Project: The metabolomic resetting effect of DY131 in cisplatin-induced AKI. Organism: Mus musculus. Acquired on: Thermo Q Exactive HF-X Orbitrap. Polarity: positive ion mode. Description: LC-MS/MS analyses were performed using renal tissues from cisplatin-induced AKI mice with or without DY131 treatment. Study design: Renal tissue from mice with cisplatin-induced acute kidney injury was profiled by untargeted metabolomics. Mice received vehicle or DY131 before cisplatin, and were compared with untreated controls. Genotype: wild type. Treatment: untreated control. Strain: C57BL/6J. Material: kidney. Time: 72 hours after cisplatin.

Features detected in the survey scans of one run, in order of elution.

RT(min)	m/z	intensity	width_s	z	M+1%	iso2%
0.11	226.2	5.1e4	7	-	-	-
0.11	222.1	2.7e4	11	-	-	-
0.11	192.1	8.3e3	16	-	-	-
0.13	140.1	3.2e5	13	-	-	-
0.13	198.1	1.5e4	8	-	-	-
0.15	201.1	8.6e3	13	-	-	-
0.16	248.1	8.7e3	9	-	-	-
0.18	75.1	2.4e4	18	-	-	-
0.18	217.1	5.6e3	9	-	-	-
0.19	256.3	7.3e4	7	-	-	-
0.19	216.0	8.5e3	12	-	-	-
0.19	189.1	7.9e3	16	-	-	-
0.19	216.1	7.8e3	7	-	-	-
0.21	182.1	1.5e4	5	-	-	-
0.21	231.0	1.0e4	11	-	-	-
0.23	142.1	7.3e4	11	-	-	-
0.24	141.1	2.8e4	10	-	-	-
0.24	76.1	6.1e3	7	-	-	-
0.26	124.1	1.0e5	12	-	-	-
0.26	236.1	2.6e4	8	-	-	-
0.27	85.1	7.2e4	10	-	-	-
0.27	238.2	2.0e4	21	-	-	-
0.27	182.1	1.7e4	7	-	-	-
0.27	200.1	1.2e4	14	-	-	-
0.27	265.0	1.2e4	9	-	-	-
0.29	243.1	3.6e5	4	-	-	-
0.29	288.3	1.8e5	19	1	19	6
0.29	145.1	4.9e4	3	-	-	-
0.29	294.2	1.3e4	12	-	-	-
0.29	229.2	7.8e3	6	-	-	-
0.30	137.0	1.8e5	5	-	-	-
0.34	140.1	3.3e5	15	-	-	-
0.34	296.3	8.4e3	10	-	-	-
0.34	292.1	6.7e3	7	-	-	-
0.35	208.2	2.0e5	16	-	-	-
0.37	137.0	1.5e5	9	-	-	-
0.37	170.1	2.0e4	17	-	-	-
0.38	429.4	2.6e5	4	1	36	-
0.38	491.3	1.1e5	3	1	35	-
0.38	236.1	2.8e4	7	-	-	-
